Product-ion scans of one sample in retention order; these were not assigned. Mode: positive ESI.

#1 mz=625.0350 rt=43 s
393.9707 5
455.9870 4
475.9947 6
477.9877 7
540.0048 16
541.0070 4
558.0175 5
622.0287 100
623.0311 39

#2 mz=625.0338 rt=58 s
331.9533 3
393.9692 6
413.9784 3
415.9742 3
455.9866 5
475.9916 5
477.9885 8
540.0040 18
541.0081 4
558.0164 6
622.0276 100
623.0309 34

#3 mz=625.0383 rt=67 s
331.9537 3
393.9698 5
415.9731 3
455.9872 5
475.9940 5
477.9889 6
540.0044 16
541.0064 5
558.0162 6
622.0283 100
623.0317 38

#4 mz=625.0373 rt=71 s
331.9519 3
393.9715 6
413.9794 4
455.9860 5
475.9926 3
477.9878 5
540.0054 16
541.0079 5
558.0176 6
622.0284 100
623.0319 37

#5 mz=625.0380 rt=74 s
393.9689 4
413.9764 4
455.9873 4
475.9938 4
477.9877 8
540.0058 19
541.0101 3
558.0146 6
622.0289 100
623.0311 34

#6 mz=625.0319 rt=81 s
393.9711 5
455.9875 5
475.9922 6
477.9881 8
540.0045 15
541.0075 5
558.0155 5
622.0282 100
623.0312 38

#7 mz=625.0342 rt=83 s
393.9701 4
455.9874 4
475.9920 5
477.9889 6
540.0054 19
541.0063 5
558.0167 6
622.0290 100
623.0308 37

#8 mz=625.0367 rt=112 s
393.9697 4
415.9735 3
455.9891 6
475.9911 4
477.9883 6
540.0048 14
541.0108 4
558.0161 6
622.0283 100
623.0309 37

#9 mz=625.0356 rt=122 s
331.9544 4
393.9694 5
413.9767 5
415.9735 4
455.9878 5
475.9939 3
477.9880 8
540.0053 19
541.0063 5
558.0142 6
622.0279 100
623.0312 34

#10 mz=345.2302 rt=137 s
87.0454 9
89.0598 100
90.0658 11
117.0960 10
133.0872 82
134.0881 12
139.0479 7
143.1413 9
151.0922 9
153.0461 9
159.0068 10
161.0574 11
177.1127 11
185.0807 18
195.1202 13
239.1472 11
263.2421 14
275.9013 13
283.1790 10
327.2008 23

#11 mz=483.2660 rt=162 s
481.2618 100
483.2654 12

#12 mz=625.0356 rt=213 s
393.9702 5
413.9738 3
455.9886 3
475.9926 6
477.9883 6
540.0054 14
541.0112 6
558.0135 6
622.0283 100
623.0308 33

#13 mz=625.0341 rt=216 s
393.9718 8
413.9750 4
455.9874 3
477.9874 7
540.0046 16
541.0104 5
558.0172 6
622.0284 100
623.0308 32

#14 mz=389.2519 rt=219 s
159.0128 10
173.0002 9
195.0340 8
275.2435 9
300.2524 8
312.9197 10
387.2455 8
389.2471 100

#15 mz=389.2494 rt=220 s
131.9746 5
142.0831 5
149.0252 6
203.0294 5
230.9930 5
290.9127 5
299.2526 6
306.9353 5
313.9316 5
341.2359 6
373.9608 4
389.2502 100

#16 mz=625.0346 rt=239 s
289.9434 3
393.9690 4
455.9864 4
475.9937 4
477.9892 7
540.0059 18
541.0065 4
558.0148 5
622.0288 100
623.0307 34

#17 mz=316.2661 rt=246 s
95.0839 9
124.0290 8
155.1434 11
187.0385 7
188.0339 7
197.1171 7
209.0695 7
212.1996 100
213.2026 18
234.9444 8
287.1412 8

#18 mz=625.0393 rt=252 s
393.9699 6
413.9744 4
415.9734 4
455.9888 4
475.9936 4
477.9868 8
540.0058 13
541.0117 5
558.0173 5
622.0278 100
623.0312 33

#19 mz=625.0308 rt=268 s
331.9545 3
393.9690 5
413.9759 4
415.9748 4
475.9939 4
477.9886 9
540.0042 15
541.0091 4
558.0145 6
622.0284 100
623.0312 36

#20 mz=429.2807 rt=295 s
164.9206 3
387.2336 12
388.2363 6
414.0091 3
429.2832 100

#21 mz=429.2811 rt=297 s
270.1366 5
331.2054 5
387.2343 15
388.2449 3
389.2601 3
429.2823 100

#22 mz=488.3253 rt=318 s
135.0696 24
141.0004 20
362.9970 15
374.8350 16
445.2805 33
446.2698 15
488.3258 100

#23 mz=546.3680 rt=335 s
123.0817 8
217.0836 8
221.0390 7
268.2318 8
288.9089 8
392.8870 7
503.3169 33
503.3890 8
504.3002 5
546.3684 100

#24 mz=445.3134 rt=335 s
273.1729 4
445.3131 100

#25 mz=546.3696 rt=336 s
177.0258 6
225.1019 6
503.3216 13
505.3333 4
505.7599 7
546.3690 100

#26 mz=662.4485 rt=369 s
251.0664 7
303.0160 6
464.0009 7
619.4013 6
620.4172 12
662.4525 100

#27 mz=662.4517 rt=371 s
176.0493 5
191.1186 5
253.1464 4
324.1544 4
334.0092 4
393.3403 4
456.0692 5
480.8029 4
595.3398 5
619.4037 10
662.4504 100

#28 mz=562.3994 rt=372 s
173.1549 5
213.0796 4
389.2488 3
406.0292 4
562.3999 100

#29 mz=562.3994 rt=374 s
172.9951 10
217.0862 9
289.1561 9
299.3148 9
333.9803 11
341.2735 9
374.0067 13
460.2404 7
562.3999 100

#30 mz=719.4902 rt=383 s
100.1113 5
140.0703 5
162.9993 5
614.6879 5
615.8190 6
702.1739 5
719.4890 100

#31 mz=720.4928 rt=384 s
188.0013 6
321.1248 6
599.4148 6
720.4912 100

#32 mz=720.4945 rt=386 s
254.1525 7
293.2238 5
341.2729 5
389.2478 3
401.1084 4
501.9336 6
669.4305 5
678.4291 3
692.1259 4
720.4941 100

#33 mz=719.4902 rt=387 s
184.0736 4
221.1101 3
288.8141 3
471.1881 3
719.4891 100

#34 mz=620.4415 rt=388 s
247.9340 4
250.9166 4
269.9332 5
287.9439 6
288.9279 6
289.9427 4
290.9276 7
311.9450 3
329.9610 3
331.9562 7
332.9398 4
333.9515 4
351.9604 7
352.9406 3
353.9543 3
393.9692 15
395.9606 4
413.9753 9
415.9711 8
455.9866 17
456.9879 4
457.9821 8
475.9919 17
477.9872 22
540.0059 58
541.0082 7
558.0157 20
620.4413 100

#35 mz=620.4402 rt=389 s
125.9911 4
186.9636 4
248.9809 4
269.9384 6
274.9324 3
287.9496 4
290.9249 4
291.9372 5
292.9285 3
329.9592 3
331.9532 10
336.9481 4
351.9581 8
352.9413 5
353.9581 3
371.9623 4
393.9700 18
413.9771 17
415.9719 11
455.9903 6
457.9835 6
475.9925 17
477.9892 23
478.9853 3
540.0071 59
541.0085 8
558.0158 15
620.4409 100

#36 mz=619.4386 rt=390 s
125.9917 4
167.9994 2
212.9179 2
248.9758 2
267.9376 2
274.9303 2
290.9258 2
329.9567 2
331.9529 9
333.9493 3
351.9605 4
352.9428 2
353.9558 3
373.9675 3
393.9717 9
413.9771 8
415.9723 6
435.9754 2
455.9858 11
457.9810 3
475.9939 7
477.9898 12
478.9716 2
540.0062 39
541.0144 2
558.0157 13
559.0120 3
619.4382 100

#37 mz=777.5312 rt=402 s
157.1207 4
213.0737 2
235.2163 2
311.8992 2
312.1173 3
472.7448 2
571.8403 2
650.7913 2
773.5823 3
774.5844 2
777.5345 100

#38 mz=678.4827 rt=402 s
113.9774 2
176.1577 2
212.0372 2
223.0688 2
226.9582 2
310.9819 2
314.8287 2
334.1768 2
353.0234 2
362.9964 2
406.2538 2
423.1027 2
485.8290 2
559.3043 2
651.8892 2
678.4832 100

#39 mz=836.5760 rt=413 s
86.1023 5
117.0939 5
132.9901 4
140.0797 6
157.1204 6
173.1515 4
233.0326 5
261.2162 5
317.2319 6
376.9585 5
516.1626 5
532.1653 6
576.5111 4
577.5224 4
828.2797 5
836.5753 100

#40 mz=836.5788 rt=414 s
118.1024 5
173.1486 4
311.2975 4
359.1638 5
387.2691 4
445.1586 4
451.1070 4
573.4772 3
576.5002 3
735.7532 4
832.6118 4
836.5762 100

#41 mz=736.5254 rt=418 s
735.5228 100
736.5253 45

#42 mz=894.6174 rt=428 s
140.0674 4
276.1925 4
345.2462 5
487.0101 4
755.1959 5
894.6174 100

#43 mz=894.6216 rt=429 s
216.9221 8
261.0336 9
493.8423 8
708.8747 8
753.2328 8
767.4109 7
894.6152 100

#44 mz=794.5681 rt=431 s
793.1448 1
793.5644 100
793.7681 1
794.5674 50

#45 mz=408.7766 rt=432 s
106.9664 74
135.0003 76
136.1016 65
152.9602 59
206.8698 67
311.2350 70
349.1987 76
408.7773 100

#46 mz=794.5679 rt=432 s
793.5654 100
794.5678 45

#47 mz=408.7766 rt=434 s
172.0717 100
273.1673 63
311.2260 69
331.2107 72

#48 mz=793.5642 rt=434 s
173.1531 1
793.5651 100

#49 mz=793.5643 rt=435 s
115.1123 1
793.5640 100

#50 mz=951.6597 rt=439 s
149.0626 5
157.1189 4
175.1273 5
182.0636 5
271.0965 4
430.9023 3
455.1893 4
587.5541 5
678.2908 4
947.7145 5
951.6595 100

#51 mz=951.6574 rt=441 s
115.0792 4
118.0959 4
216.1691 5
223.0956 5
236.1457 5
262.1739 5
341.2288 5
532.2850 5
582.9852 5
947.6998 5
951.6602 100

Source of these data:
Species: Homo sapiens
Mass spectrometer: maXis
Sample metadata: clinical group: transplant recipients, chronic illness; material: axilla skin swab; side: Left; extract: methanol 100%; method: reverse phase C18, ESI positive, maXis Impact HD; time: clinic visit; treatment: immunosuppressant therapy after organ transplant
Study: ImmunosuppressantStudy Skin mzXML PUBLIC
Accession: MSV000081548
